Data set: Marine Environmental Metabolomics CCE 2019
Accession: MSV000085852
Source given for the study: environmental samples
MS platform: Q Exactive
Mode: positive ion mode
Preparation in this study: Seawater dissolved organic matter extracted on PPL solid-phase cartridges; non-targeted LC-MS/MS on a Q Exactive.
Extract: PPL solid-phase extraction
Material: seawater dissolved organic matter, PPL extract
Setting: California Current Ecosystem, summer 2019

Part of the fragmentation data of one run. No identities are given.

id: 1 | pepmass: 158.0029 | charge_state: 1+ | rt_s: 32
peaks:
(78.9977 0.223)|(97.0081 0.585)|(106.9923 0.889)|(125.0027 1.000)

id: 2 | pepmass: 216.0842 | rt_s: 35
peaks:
(80.9486 0.123)|(104.1075 0.087)|(174.8710 0.096)|(216.0845 1.000)

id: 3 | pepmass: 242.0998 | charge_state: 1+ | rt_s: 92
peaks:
(84.0809 0.031)|(95.0493 0.028)|(98.0601 0.048)|(110.0600 0.038)|(114.0549 0.031)
(124.0760 0.034)|(126.0552 0.031)|(140.0704 0.033)|(150.0914 0.029)|(152.0703 0.033)
(156.1014 0.030)|(168.0649 0.046)|(168.1015 0.049)|(178.0854 0.030)|(181.0974 0.032)
(182.0807 0.047)|(182.1170 0.063)|(196.0962 0.053)|(196.1327 0.071)|(200.0911 0.066)
(206.0802 0.056)|(210.0751 0.033)|(210.1120 0.032)|(224.0912 0.078)|(224.1276 0.054)
(224.1640 0.057)|(225.0757 0.028)|(242.0991 1.000)

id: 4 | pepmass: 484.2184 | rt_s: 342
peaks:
(127.0393 0.399)|(197.0445 0.674)|(215.1072 0.344)|(283.1333 0.409)|(297.1494 0.357)
(311.1285 0.392)|(315.1236 0.373)|(325.1437 0.485)|(329.1081 0.336)|(329.1352 0.325)
(343.1175 0.340)|(343.1551 0.464)|(353.1390 0.375)|(371.1099 0.338)|(371.1514 0.662)
(385.1671 0.459)|(389.1149 0.457)|(389.1649 0.625)|(403.1297 0.381)|(403.1821 0.553)
(407.1258 0.336)|(417.1637 0.470)|(431.1724 0.886)|(435.1262 0.358)|(435.1687 0.356)
(449.1372 0.373)|(449.1907 1.000)|(467.2016 0.398)

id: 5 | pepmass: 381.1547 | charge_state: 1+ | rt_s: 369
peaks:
(157.1014 0.510)|(171.1168 0.520)|(173.0966 0.512)|(187.1122 0.517)|(199.1118 0.515)
(201.0910 0.541)|(215.1068 0.895)|(229.0861 0.494)|(229.1222 0.762)|(243.1017 0.827)
(243.1379 0.577)|(257.1175 1.000)|(275.1283 0.640)|(285.1126 0.620)|(285.1487 0.549)
(289.1082 0.566)|(303.1234 0.885)|(317.1391 0.644)|(317.1757 0.502)|(321.1343 0.558)
(331.1184 0.597)|(335.1498 0.588)|(345.1335 0.506)|(349.1290 0.578)|(363.1404 0.641)
(363.1859 0.496)|(364.1840 0.510)|(381.1492 0.773)

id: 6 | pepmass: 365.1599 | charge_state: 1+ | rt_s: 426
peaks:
(145.1013 0.493)|(157.1010 0.566)|(159.1169 0.445)|(171.1170 0.518)|(173.0963 0.409)
(199.1123 0.585)|(203.1069 0.415)|(213.0917 0.510)|(213.1272 0.386)|(217.1223 0.586)
(227.1071 0.666)|(241.1224 0.702)|(245.1171 0.825)|(255.1013 0.391)|(255.1383 0.382)
(259.1331 0.667)|(269.1180 0.432)|(273.1126 0.615)|(287.1283 0.966)|(301.1805 0.459)
(305.1397 0.737)|(315.1230 0.459)|(319.1544 0.510)|(329.1755 0.583)|(333.1345 0.519)
(347.1488 0.711)|(347.1864 0.628)|(365.1573 1.000)

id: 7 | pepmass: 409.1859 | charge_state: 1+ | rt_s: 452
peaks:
(133.1014 0.367)|(157.1013 0.459)|(171.1173 0.473)|(187.1119 0.481)|(211.1125 0.445)
(215.1067 0.368)|(225.1280 0.458)|(229.1230 0.472)|(239.1073 0.470)|(243.1015 0.385)
(243.1383 0.546)|(253.1228 0.747)|(257.1171 0.513)|(271.1334 1.000)|(285.1493 0.656)
(289.1441 0.395)|(299.1286 0.635)|(303.1599 0.428)|(313.1438 0.679)|(317.1386 0.600)
(331.1546 0.636)|(345.1703 0.395)|(349.1657 0.396)|(359.1494 0.584)|(374.1650 0.397)
(377.1596 0.559)|(391.1743 0.541)|(392.1754 0.487)

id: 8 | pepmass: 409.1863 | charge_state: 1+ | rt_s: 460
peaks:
(107.0860 0.462)|(119.0857 0.499)|(157.1011 0.513)|(173.0963 0.435)|(183.1174 0.460)
(187.1115 0.456)|(211.1125 0.572)|(215.1070 0.544)|(225.1275 0.594)|(229.1229 0.529)
(239.1068 0.512)|(243.1382 0.554)|(253.1242 0.523)|(257.1174 0.596)|(271.1332 0.938)
(285.1489 0.662)|(299.1284 0.904)|(303.1596 0.507)|(313.1439 0.869)|(317.1392 0.703)
(331.1545 1.000)|(335.1501 0.407)|(359.1491 0.839)|(374.1667 0.426)|(377.1594 0.450)
(391.1729 0.515)|(392.1740 0.454)|(409.1921 0.715)

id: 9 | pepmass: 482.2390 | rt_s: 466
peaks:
(267.1035 0.358)|(281.1535 0.363)|(295.1333 0.403)|(299.1278 0.385)|(309.1484 0.552)
(313.1432 0.409)|(327.1225 0.448)|(327.1596 0.526)|(341.1405 0.388)|(341.1721 0.396)
(351.1595 0.388)|(355.1171 0.404)|(355.1549 0.584)|(359.1476 0.365)|(369.1701 0.640)
(373.1261 0.368)|(373.1661 0.470)|(387.1381 0.629)|(387.1847 0.672)|(397.1635 0.459)
(405.1982 0.560)|(415.1790 0.847)|(429.1900 0.539)|(433.1356 0.544)|(433.1975 0.594)
(447.2043 1.000)|(465.2203 0.426)|(482.2340 0.535)

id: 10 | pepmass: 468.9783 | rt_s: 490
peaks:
(93.0705 0.105)|(95.0498 0.103)|(107.0862 0.126)|(109.0653 0.107)|(119.0861 0.123)
(135.0809 0.106)|(161.0962 0.131)|(163.0759 0.113)|(169.0135 0.139)|(173.0967 0.104)
(174.0680 0.290)|(175.0756 0.194)|(175.1124 0.104)|(213.0924 0.104)|(215.1077 0.112)
(227.1074 0.110)|(239.1075 0.121)|(257.1175 0.105)|(271.1340 0.110)|(295.1340 0.104)
(299.1283 0.142)|(331.1543 0.135)|(341.1395 0.112)|(359.1494 0.120)|(374.1665 0.126)
(420.1737 0.124)|(434.1823 0.143)|(468.9788 1.000)

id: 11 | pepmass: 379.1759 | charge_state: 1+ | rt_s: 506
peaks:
(119.0859 0.356)|(145.1012 0.382)|(157.1014 0.420)|(159.1173 0.429)|(171.1170 0.563)
(185.0965 0.406)|(185.1329 0.386)|(199.1123 0.595)|(203.1067 0.444)|(213.0917 0.376)
(213.1278 0.460)|(227.1070 0.452)|(241.1227 0.786)|(255.1378 0.434)|(259.1336 0.677)
(269.1178 0.556)|(273.1489 0.553)|(283.1330 0.428)|(283.1697 0.386)|(287.1284 0.630)
(301.1438 0.842)|(319.1543 0.562)|(329.1435 0.435)|(329.1754 0.402)|(333.1697 0.377)
(347.1492 0.567)|(361.1644 0.413)|(379.1743 1.000)

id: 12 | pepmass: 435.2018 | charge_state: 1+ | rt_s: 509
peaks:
(93.0705 0.212)|(95.0861 0.191)|(107.0863 0.236)|(109.0653 0.233)|(119.0859 0.192)
(133.1016 0.202)|(147.0812 0.210)|(159.0808 0.189)|(159.1171 0.206)|(161.0964 0.190)
(173.0965 0.190)|(199.1122 0.204)|(227.1071 0.190)|(241.1222 0.224)|(255.1380 0.189)
(279.1390 0.233)|(297.1487 0.271)|(311.1274 0.212)|(311.1643 0.250)|(325.1439 0.280)
(339.1598 0.202)|(343.1541 0.238)|(357.1699 0.352)|(375.1821 0.211)|(385.1645 0.287)
(403.1791 0.249)|(417.1868 0.242)|(435.2068 1.000)

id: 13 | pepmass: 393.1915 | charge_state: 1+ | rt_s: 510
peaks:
(119.0859 0.402)|(133.1011 0.354)|(157.1015 0.435)|(161.0965 0.341)|(171.1171 0.345)
(185.0963 0.333)|(199.1121 0.379)|(209.1331 0.344)|(213.1276 0.347)|(227.1068 0.445)
(227.1427 0.381)|(241.1223 0.568)|(255.1020 0.375)|(255.1379 0.600)|(269.1528 0.378)
(273.1487 0.484)|(283.1329 0.393)|(287.1282 0.358)|(297.1484 0.552)|(301.1436 0.632)
(315.1594 0.776)|(333.1698 0.430)|(343.1541 0.558)|(347.1855 0.398)|(357.2987 1.000)
(361.1661 0.593)|(375.1805 0.432)|(393.1967 0.613)

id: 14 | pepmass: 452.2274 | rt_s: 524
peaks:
(119.0858 0.346)|(123.0804 0.353)|(133.1013 0.311)|(145.1012 0.323)|(157.1015 0.314)
(184.0732 0.363)|(241.1205 0.369)|(255.1382 0.371)|(269.1205 0.332)|(269.1526 0.433)
(279.1384 0.312)|(283.1331 0.489)|(297.1483 0.515)|(301.1440 0.343)|(311.1642 0.541)
(315.1588 0.485)|(325.1436 0.590)|(329.1728 0.325)|(339.1596 0.603)|(343.1537 0.621)
(357.1698 0.993)|(375.1808 0.519)|(385.1644 0.809)|(389.1972 0.453)|(399.1758 0.329)
(403.1767 0.962)|(417.1871 1.000)|(435.2015 0.727)

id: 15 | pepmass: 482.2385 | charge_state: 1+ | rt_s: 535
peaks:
(107.0858 0.208)|(109.1015 0.184)|(121.1018 0.184)|(145.1015 0.192)|(159.0807 0.175)
(173.0959 0.177)|(215.1067 0.183)|(243.1389 0.178)|(257.1175 0.172)|(267.1379 0.255)
(281.1533 0.207)|(295.1327 0.249)|(299.1285 0.186)|(309.1484 0.177)|(313.1436 0.202)
(327.1597 0.268)|(341.1755 0.172)|(355.1535 0.317)|(369.1691 0.338)|(373.1669 0.249)
(387.1802 0.411)|(405.1955 0.226)|(415.1730 0.397)|(433.1859 0.494)|(447.1962 0.496)
(464.2820 0.220)|(465.2117 0.289)|(482.2440 1.000)

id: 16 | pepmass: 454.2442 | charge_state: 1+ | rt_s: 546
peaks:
(93.0704 0.356)|(184.0736 0.424)|(229.1219 0.368)|(271.1333 0.392)|(281.1542 0.377)
(285.1121 0.389)|(285.1487 0.434)|(299.1284 0.534)|(299.1649 0.572)|(309.1491 0.391)
(313.1438 0.399)|(327.1228 0.457)|(327.1599 0.654)|(341.1751 0.447)|(345.1365 0.418)
(345.1694 0.531)|(359.1476 0.413)|(359.1860 0.848)|(373.1653 0.414)|(377.1560 0.407)
(377.2023 0.361)|(387.1804 0.704)|(404.2438 0.390)|(405.1522 0.464)|(405.1977 0.997)
(419.2078 0.664)|(436.2701 1.000)|(437.2269 0.428)

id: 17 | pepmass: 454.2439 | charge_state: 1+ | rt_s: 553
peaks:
(104.1075 0.714)|(107.0861 0.365)|(119.0858 0.348)|(184.0734 0.862)|(257.1532 0.335)
(267.1383 0.402)|(271.1335 0.346)|(281.1543 0.352)|(285.1491 0.488)|(299.1283 0.343)
(299.1647 0.485)|(309.1495 0.341)|(313.1436 0.383)|(327.1598 0.697)|(341.1753 0.409)
(345.1364 0.412)|(345.1688 0.441)|(355.1550 0.379)|(359.1475 0.387)|(359.1859 0.730)
(373.1641 0.527)|(377.1563 0.396)|(377.2023 0.348)|(387.1805 0.688)|(405.1515 0.378)
(405.1960 1.000)|(419.2077 0.505)|(437.2187 0.391)

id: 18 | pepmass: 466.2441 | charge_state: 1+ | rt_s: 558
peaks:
(93.0705 0.407)|(95.0860 0.457)|(107.0862 0.499)|(109.0654 0.394)|(119.0858 0.613)
(121.1017 0.433)|(133.1015 0.546)|(157.1010 0.374)|(171.1170 0.404)|(173.0962 0.437)
(184.0737 0.444)|(279.1417 0.378)|(283.1328 0.408)|(297.1490 0.371)|(311.1648 0.787)
(325.1423 0.392)|(329.1749 0.551)|(339.1592 0.830)|(343.1908 0.432)|(353.1773 0.391)
(357.1703 0.554)|(371.1854 1.000)|(389.1991 0.570)|(399.1790 0.832)|(403.2124 0.486)
(417.1939 0.930)|(431.2050 0.783)|(449.2191 0.852)

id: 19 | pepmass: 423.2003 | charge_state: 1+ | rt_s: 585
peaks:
(81.0706 0.088)|(95.0497 0.127)|(95.0861 0.100)|(105.0704 0.092)|(107.0863 0.160)
(109.0653 0.127)|(119.0860 0.156)|(121.1017 0.111)|(123.0807 0.093)|(133.1013 0.125)
(135.0807 0.097)|(143.0860 0.088)|(145.1013 0.118)|(153.0547 0.192)|(159.0813 0.092)
(171.1173 0.099)|(173.0964 0.099)|(173.1321 0.089)|(187.1123 0.108)|(197.1335 0.090)
(199.1129 0.086)|(215.1067 0.104)|(243.1383 0.094)|(267.1385 0.091)|(271.1336 0.115)
(313.1438 0.088)|(331.1539 0.116)|(423.2003 1.000)

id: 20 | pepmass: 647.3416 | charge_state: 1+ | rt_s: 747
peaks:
(527.3917 0.113)|(583.4431 0.022)|(647.3435 1.000)

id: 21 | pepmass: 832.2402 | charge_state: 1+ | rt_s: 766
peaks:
(75.0267 0.041)|(91.0579 0.849)|(149.0453 0.244)|(167.0556 0.391)|(221.0840 0.240)
(225.0429 0.287)|(227.0228 0.071)|(239.0951 0.551)|(268.9789 0.121)|(281.0520 0.130)
(283.0319 0.103)|(285.0101 0.463)|(295.1024 0.057)|(299.0618 0.961)|(299.0944 0.060)
(303.0219 0.093)|(344.9762 0.191)|(355.0702 1.000)|(359.0299 0.274)|(373.0815 0.170)
(415.0377 0.112)|(418.9964 0.087)|(429.0875 0.086)

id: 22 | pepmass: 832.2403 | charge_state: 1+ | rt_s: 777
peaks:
(91.0580 0.705)|(149.0451 0.237)|(167.0556 0.414)|(221.0846 0.221)|(225.0432 0.284)
(227.0228 0.071)|(239.0952 0.576)|(268.9783 0.134)|(281.0512 0.125)|(283.0307 0.080)
(285.0098 0.508)|(299.0619 1.000)|(303.0194 0.078)|(344.9768 0.194)|(355.0701 0.996)
(359.0284 0.294)|(373.0806 0.141)|(415.0367 0.113)|(418.9962 0.105)|(429.0892 0.056)
